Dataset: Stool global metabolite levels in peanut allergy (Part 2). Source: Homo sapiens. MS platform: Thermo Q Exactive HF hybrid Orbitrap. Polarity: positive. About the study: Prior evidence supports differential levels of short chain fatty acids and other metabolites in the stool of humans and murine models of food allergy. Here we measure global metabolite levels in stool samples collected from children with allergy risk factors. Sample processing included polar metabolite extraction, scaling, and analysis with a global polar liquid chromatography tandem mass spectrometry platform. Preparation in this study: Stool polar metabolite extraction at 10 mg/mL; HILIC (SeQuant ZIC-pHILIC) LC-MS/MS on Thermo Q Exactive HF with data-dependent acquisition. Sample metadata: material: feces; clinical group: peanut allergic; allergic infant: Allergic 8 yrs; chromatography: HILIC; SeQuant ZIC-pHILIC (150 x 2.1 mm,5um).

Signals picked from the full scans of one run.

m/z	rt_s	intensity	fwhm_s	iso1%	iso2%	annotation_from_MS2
230.114	504	1.2e6	22	-	-	C9H16N3O4+
182.093	506	1.3e7	13	4	-
170.093	506	4.5e6	12	3	5
129.103	506	7.9e5	16	-	-
203.140	506	7.5e5	13	-	-
212.095	507	8.7e6	19	-	-
260.150	508	2.7e7	16	5	1	C12H22NO5+
243.123	508	1.5e7	16	4	-
225.112	508	5.3e6	16	3	4
265.105	508	3.4e6	13	6	-
179.107	508	2.9e6	14	8	-	C11H15O2+
165.092	508	1.3e6	13	8	-
265.131	508	1.0e6	14	21	-
226.108	510	6.7e6	16	3	-	C11H16NO4+
154.050	512	1.0e7	16	4	-
148.097	514	2.9e6	19	3	-
191.103	514	7.4e5	22	-	-
222.097	516	2.1e7	35	4	11
190.108	516	3.2e6	31	4	-	C8H16NO4+
138.055	516	1.9e6	34	-	-
189.124	516	1.1e6	15	-	-
178.108	516	9.2e5	20	-	-
188.129	516	8.0e5	15	-	-
153.041	517	3.5e6	15	-	-
187.108	517	3.4e6	19	4	-
189.113	517	1.1e6	13	5	11
206.139	518	6.0e6	14	4	-
325.176	518	1.4e6	14	12	-	C16H25N2O5+
188.092	521	6.2e6	16	4	-
171.102	521	8.7e5	14	-	-
204.135	521	8.6e5	17	-	-
162.113	523	2.9e7	17	6	-	C7H16NO3+
235.181	523	6.4e6	45	-	-	C14H23N2O+
216.098	523	6.0e6	17	3	-
184.061	523	5.6e6	18	-	-
200.103	523	2.9e6	20	7	-
236.103	523	2.5e6	13	4	11
212.094	525	1.8e7	19	2	-
127.051	525	1.2e6	11	-	-
283.165	530	1.5e7	15	6	-	C14H23N2O4+
244.080	530	6.4e6	31	2	-
268.118	530	6.2e6	13	7	-	C13H18NO5+
311.160	530	5.1e6	13	5	-	C15H23N2O5+
177.087	530	2.3e6	12	-	-	C6H13N2O4+
206.103	530	1.2e6	19	6	-
204.087	532	2.1e7	38	8	-
160.097	532	7.7e6	21	3	-
194.118	532	4.9e6	14	4	-
174.113	532	3.6e6	16	-	-
186.076	532	3.6e6	32	4	-
198.076	532	3.0e6	13	4	-
250.144	532	2.8e6	12	6	-
261.145	532	1.7e6	12	8	-	C11H21N2O5+
236.128	532	1.2e6	15	-	-
244.129	532	9.4e5	12	-	-
203.103	533	1.0e6	14	-	-
104.071	534	1.2e7	15	2	-
209.129	534	9.6e6	15	4	-
190.144	534	1.6e6	14	7	-
258.625	534	1.5e6	14	-	-
202.108	534	1.0e6	12	-	-
258.123	536	1.1e7	12	-	-
164.092	536	6.9e6	12	3	-	C6H14NO4+
230.103	536	6.5e6	12	4	-	C10H16NO5+
180.069	536	1.5e6	14	5	-
254.102	538	2.0e7	14	5	1	C12H16NO5+
295.165	538	2.0e7	12	6	-
170.093	538	7.7e5	17	-	-
251.115	539	1.7e7	14	19	-
118.110	539	1.0e6	5	-	-
118.063	541	1.4e6	7	-	-
130.086	542	1.6e7	18	2	-
296.168	542	7.7e5	17	-	-
118.110	544	2.3e6	6	6	-
118.063	544	1.8e6	6	8	-
339.177	544	1.0e6	17	-	-
339.175	544	9.6e5	19	-	-
118.064	547	2.1e6	11	8	-
118.087	549	4.5e8	18	6	-
72.082	549	2.8e7	18	4	-
124.100	549	1.4e7	14	-	-
224.127	549	7.9e5	24	19	-
299.172	549	7.6e5	16	-	-
246.108	550	6.3e6	14	4	4	C9H16N3O5+
218.102	552	1.5e7	11	3	-
217.155	552	1.8e6	11	-	-
119.084	552	1.1e6	18	-	-
133.061	552	7.7e5	11	-	-
289.177	553	1.4e6	13	13	-
116.093	553	1.1e6	7	-	-
134.081	555	4.0e6	11	-	-
118.063	555	1.4e6	16	-	-
289.174	557	1.6e6	13	12	-
116.048	558	3.8e6	6	-	-
295.166	558	2.4e6	18	12	-	C15H23N2O4+
325.176	560	4.2e7	15	4	1
326.178	560	2.9e6	16	7	-
116.047	560	1.5e6	11	-	-
335.159	560	1.2e6	13	24	45
271.165	561	2.3e7	13	5	1
286.128	561	6.6e6	13	7	-	C13H20NO6+
224.092	561	4.9e6	14	8	-	C11H14NO4+
116.049	563	5.6e6	6	8	-
117.068	563	2.3e6	19	-	-
226.108	563	1.8e6	16	14	-	C11H16NO4+
116.116	563	9.1e5	11	-	-
116.071	565	1.0e9	22	7	-
70.066	565	1.6e7	19	3	-
226.107	565	1.6e6	16	7	-	C11H16NO4+
209.129	565	1.1e6	16	-	-
335.162	565	9.4e5	14	-	-
146.118	566	1.3e8	16	5	-
122.085	566	3.5e7	19	-	-
231.134	566	1.3e7	11	5	-	C10H19N2O4+
148.097	566	5.6e6	17	5	-
311.161	566	2.6e6	14	12	-	C15H23N2O5+
311.159	568	2.6e6	13	12	8	C15H23N2O5+
115.774	568	1.0e6	11	-	-
116.369	568	7.9e5	14	-	-
116.049	569	4.3e6	14	-	-
116.084	569	1.1e6	16	-	-
260.123	569	1.0e6	23	-	-
116.093	571	4.5e6	8	7	-
189.124	571	2.2e6	17	11	-
260.125	571	9.8e5	22	-	-
116.049	572	2.8e6	9	-	-
170.093	572	1.8e6	14	-	-
158.093	572	1.2e6	18	-	-
272.112	574	1.0e6	17	21	-
245.139	574	7.9e5	13	-	-
182.081	576	1.1e8	18	7	-
180.102	576	1.9e7	13	5	-
162.076	576	5.4e6	15	5	5
116.094	576	2.7e6	13	-	-
204.123	576	1.4e6	12	-	-	C9H18NO4+
272.114	576	1.2e6	15	18	-
245.137	576	8.7e5	13	-	-
269.150	577	8.1e6	11	6	-
136.076	577	3.7e6	14	5	-	C8H10NO+
218.139	577	1.2e6	12	12	-
123.044	577	9.6e5	17	-	-
165.055	579	4.5e6	14	5	-
192.109	579	2.5e6	14	-	-
210.113	583	1.6e7	13	4	-	C11H16NO3+
155.045	583	6.8e6	12	3	-
160.097	583	6.4e6	22	-	-
262.166	583	2.0e6	18	7	-	C12H24NO5+
104.071	583	1.9e6	15	-	-
256.117	583	1.1e6	10	-	-
230.114	583	8.5e5	42	-	-
215.103	584	8.4e6	9	3	-	C9H15N2O4+
212.095	584	8.2e6	13	3	2
204.087	584	5.6e6	12	3	-
222.097	584	3.2e6	13	-	-
134.082	584	2.4e6	10	-	-
160.109	584	1.6e6	10	8	-
256.119	584	7.7e5	16	21	-
234.134	586	1.2e6	18	11	-
235.181	587	4.6e6	24	-	-
160.169	587	1.2e6	12	-	-
245.114	587	9.2e5	13	9	-
173.092	589	1.4e6	21	8	-
263.107	589	1.2e6	18	16	-
218.114	589	8.7e5	14	-	-
175.108	590	1.4e7	14	4	-
263.105	592	1.4e6	19	13	-
210.080	593	2.5e7	12	3	2
176.128	593	6.1e6	17	5	-
188.129	593	1.2e6	12	-	-
312.143	593	1.1e6	19	22	-
160.171	595	5.9e6	9	-	-
148.043	595	3.5e6	16	-	-
233.113	595	2.3e6	11	-	-
161.131	597	3.2e6	16	-	-
159.113	597	1.4e6	8	-	-
160.206	597	1.2e6	16	-	-
160.113	597	1.0e6	14	-	-
160.133	598	1.6e9	16	10	-	C8H18NO2+
146.085	598	2.9e6	8	4	-
146.149	598	2.0e6	11	-	-
312.145	598	1.5e6	16	-	-
159.652	598	1.5e6	18	23	-
182.082	598	1.4e6	11	-	-
146.118	600	6.7e8	18	8	-
147.115	600	9.7e5	19	-	-
160.155	600	8.1e5	18	-	-
162.076	601	5.2e6	16	7	-
160.060	601	1.1e6	16	-	-
160.110	601	1.1e6	21	-	-
188.036	601	9.4e5	10	-	-
160.157	601	8.3e5	14	-	-
160.207	601	7.7e5	16	-	-
101.060	601	7.7e5	18	-	-
166.053	603	3.4e7	13	3	3	Methionine sulfoxide, C5H11NO3S [M+H]+
160.098	603	4.6e6	10	11	-
146.086	603	2.2e6	16	5	-
146.150	603	2.2e6	8	10	-
233.114	603	2.1e6	12	15	-
160.099	603	1.2e6	25	-	-
160.616	603	1.1e6	18	-	-
190.107	604	1.9e7	12	3	-
144.102	604	4.1e6	30	4	-
245.150	606	4.2e6	10	9	-	C11H21N2O4+
246.146	606	1.0e6	13	-	-
272.114	606	7.8e5	13	-	-
234.134	608	8.1e5	17	-	-
159.114	608	7.5e5	6	-	-
246.109	610	2.4e7	16	3	-
229.119	610	3.6e6	13	7	-	C10H17N2O4+
140.034	610	1.7e6	14	-	-
222.112	610	1.7e6	13	18	-
319.150	610	1.7e6	16	14	-
262.129	611	1.7e7	14	3	1	C11H20NO6+
218.103	611	7.8e5	27	-	-
104.071	613	8.0e7	15	3	-
162.113	613	1.6e7	17	5	-	C7H16NO3+
204.087	613	7.3e6	15	3	-
260.124	614	2.0e7	18	3	-
238.092	614	7.4e6	13	4	3
319.152	617	1.4e6	7	-	-
192.087	617	1.0e6	12	-	-
168.077	618	8.4e6	13	3	-
220.118	618	4.6e6	14	3	-
203.139	618	3.3e6	13	4	-
200.103	618	2.3e6	18	-	-
276.119	621	2.2e6	13	6	-	C10H18N3O6+
164.092	621	7.5e5	31	-	-
185.104	621	7.4e5	12	-	-
189.124	623	3.9e7	14	6	-
204.123	624	5.9e6	13	3	-
247.129	624	1.0e6	19	8	-
212.095	626	1.0e7	28	-	-
201.087	626	2.8e6	13	3	-
130.159	626	1.1e6	24	-	-
176.092	627	8.8e7	15	7	-
218.139	627	2.4e7	16	5	-
162.076	627	1.1e7	22	3	-
198.040	627	3.2e6	10	3	-
310.114	630	9.8e5	11	-	-
90.056	631	1.9e6	12	-	-
176.128	635	5.0e6	13	-	-
143.071	635	7.9e5	14	-	-
212.095	636	1.0e7	5	2	-
148.097	636	7.2e6	15	3	-
178.108	636	3.0e6	19	-	-	C7H16NO4+
177.598	636	1.1e6	13	-	-
114.092	636	9.7e5	29	-	-
132.102	638	1.7e7	16	4	-
83.061	638	8.0e5	99	-	-
174.088	640	4.2e6	15	3	-
173.093	640	8.1e5	13	-	-
212.095	642	1.2e7	6	-	-
280.139	642	3.9e6	14	-	-	C11H22NO7+
209.129	642	3.7e6	13	4	-
206.139	642	2.7e6	11	3	-	C9H20NO4+
206.103	642	1.3e6	16	4	-
146.082	644	1.2e6	35	-	-
202.108	644	1.2e6	26	-	-
148.061	644	1.1e6	13	-	-
250.129	649	1.4e6	18	8	-	C10H20NO6+
290.134	649	1.4e6	22	-	-	C11H20N3O6+
260.124	650	1.9e7	17	-	-
273.108	650	1.0e7	13	4	1
348.144	650	6.4e6	16	7	1	C18H22NO6+
118.087	650	2.9e6	54	-	-
162.090	653	8.8e5	16	21	-
120.066	654	1.6e8	14	5	-
134.081	654	2.3e7	16	3	-
102.055	654	1.3e7	14	2	-
74.061	654	3.7e6	14	3	-
255.098	656	9.9e6	16	5	-	C11H15N2O5+
125.076	656	7.1e6	13	-	-
120.090	656	8.7e5	7	-	-
156.077	657	4.2e7	17	4	-
165.088	657	1.9e7	17	-	-
245.113	657	2.1e6	12	6	-
276.120	657	8.7e5	41	12	-
162.113	659	7.0e7	16	7	-
132.066	659	5.3e6	12	3	-
110.072	659	1.5e6	13	5	-
191.078	660	1.7e6	10	4	-	C5H11N4O4+
168.102	662	2.8e6	18	4	-
232.118	662	1.4e6	17	6	-	C10H18NO5+
251.114	662	8.7e5	14	23	-
90.040	665	8.7e5	7	-	-
299.159	666	7.8e5	14	15	-
206.139	667	8.2e5	7	-	-
244.107	669	4.3e6	9	16	-
90.070	669	7.8e5	8	-	-
90.040	670	1.5e6	14	-	-
90.072	670	9.7e5	8	-	-
299.161	670	7.5e5	16	16	-
94.063	671	2.4e6	14	-	-
322.148	671	8.1e5	14	9	-
90.056	673	2.3e8	20	5	1
161.092	674	2.2e6	16	3	-
155.082	676	3.2e6	15	-	-
90.071	676	1.0e6	8	6	-
148.043	679	2.4e6	12	4	-
90.071	679	9.7e5	12	-	-
88.040	679	7.8e5	13	-	-
279.119	682	1.7e6	8	10	-
234.134	682	8.8e5	13	8	-
190.071	684	4.7e7	15	6	-	N-acetyl-dl-glutamic acid, C7H11NO5 [M+H]+
172.061	684	2.5e6	12	-	-	C7H10NO4+
212.053	686	4.1e6	11	3	-
182.045	688	8.2e5	15	7	-
147.077	691	1.9e7	15	2	-
146.093	691	6.1e6	13	2	-
226.071	691	4.5e6	10	4	-	C10H12NO5+
241.082	691	2.8e6	11	5	-
148.097	691	2.3e6	11	5	-
171.150	691	1.0e6	21	6	-
189.124	692	2.5e7	14	5	-
160.108	692	8.1e6	13	3	-
132.102	692	2.1e6	21	-	-
144.102	694	1.3e7	21	3	-	C7H14NO2+
215.092	694	1.7e6	13	5	-	C10H15O5+
184.108	695	2.6e6	12	3	-	C8H14N3O2+
279.643	698	9.1e5	21	10	-
175.072	700	1.8e8	15	7	1
290.135	700	1.8e7	22	-	-	C11H20N3O6+
192.123	700	6.9e6	15	4	-
157.061	700	1.0e6	15	-	-	C6H9N2O3+
90.092	700	1.0e6	17	-	-
171.077	703	7.6e5	13	-	-
148.061	704	4.0e8	16	6	1
175.108	704	1.7e7	13	4	-
84.045	704	1.2e7	15	3	-
102.055	704	8.5e6	15	2	-
149.058	704	9.2e5	17	18	-
184.108	704	8.3e5	6	-	-
291.137	704	7.8e5	20	-	-
266.107	704	7.4e5	17	16	-
276.120	704	7.4e5	16	6	-
130.050	706	3.1e7	15	2	-
154.074	706	3.3e6	12	-	-
203.114	706	1.6e6	16	3	-
272.635	706	8.7e5	19	30	-
148.028	707	1.7e6	12	7	-
176.103	707	1.7e6	12	-	-
264.118	707	1.2e6	13	13	-
134.081	709	1.9e7	21	2	-
118.063	709	7.4e5	6	-	-
148.029	711	1.1e6	17	-	-
118.109	713	1.2e6	8	-	-
176.056	713	9.4e5	16	-	-
104.071	714	1.5e8	17	4	-
87.045	714	1.6e7	15	2	-
86.061	714	1.4e7	14	3	-
118.063	714	9.3e5	5	-	-
69.034	714	8.8e5	14	-	-
101.060	715	3.1e7	17	3	-
118.087	716	3.2e8	17	6	-	C5H12NO2+
100.076	716	2.1e7	17	2	-
104.052	716	7.7e5	5	-	-
118.110	719	1.6e6	11	6	-
134.045	720	2.4e7	15	2	-
118.064	722	1.3e6	14	7	-
88.040	724	8.4e5	14	-	-
76.040	725	2.1e7	15	1	-
148.097	725	1.2e6	15	7	-
106.050	729	2.2e7	14	2	-
230.187	729	1.5e6	15	10	-
110.057	730	1.4e6	10	-	-
219.098	733	8.5e5	16	5	-
113.071	738	2.2e6	12	2	-
176.103	740	1.6e8	16	7	1
159.077	740	2.8e7	16	4	-
198.085	740	1.2e7	17	3	-
197.056	740	8.2e6	14	3	-
177.100	740	1.1e6	12	5	-
257.636	741	9.5e5	13	16	-
201.160	745	1.3e6	14	5	-	C10H21N2O2+
160.097	745	1.3e6	13	4	-
265.629	749	1.2e6	12	20	-
265.628	750	1.4e6	15	17	-
222.134	751	9.5e6	15	3	-
168.029	754	1.1e8	24	8	1	2,6-Pyridinedicarboxylic acid, C7H5NO4 [M+H]+
185.056	754	5.2e6	20	4	-
311.160	754	2.0e6	13	8	-
190.011	756	4.8e6	23	3	-
163.050	757	1.1e6	18	5	-
134.081	760	5.3e6	15	2	-
187.144	760	1.4e6	19	5	-
352.173	760	8.2e5	13	23	-
148.072	761	3.0e6	16	2	-
200.176	762	7.7e5	27	7	-
277.140	764	1.1e6	12	7	-
234.044	767	2.3e6	12	3	2
191.139	767	2.1e6	16	2	-
106.087	771	8.4e5	37	-	-
156.077	789	1.2e6	24	-	-
144.102	806	1.3e7	39	6	-
161.129	806	3.4e6	25	-	-
227.066	826	2.3e6	10	2	-
177.051	833	5.2e6	13	2	-
246.181	833	4.2e6	26	-	-	C11H24N3O3+
199.033	833	1.9e6	12	2	-
134.045	833	1.3e6	12	2	-
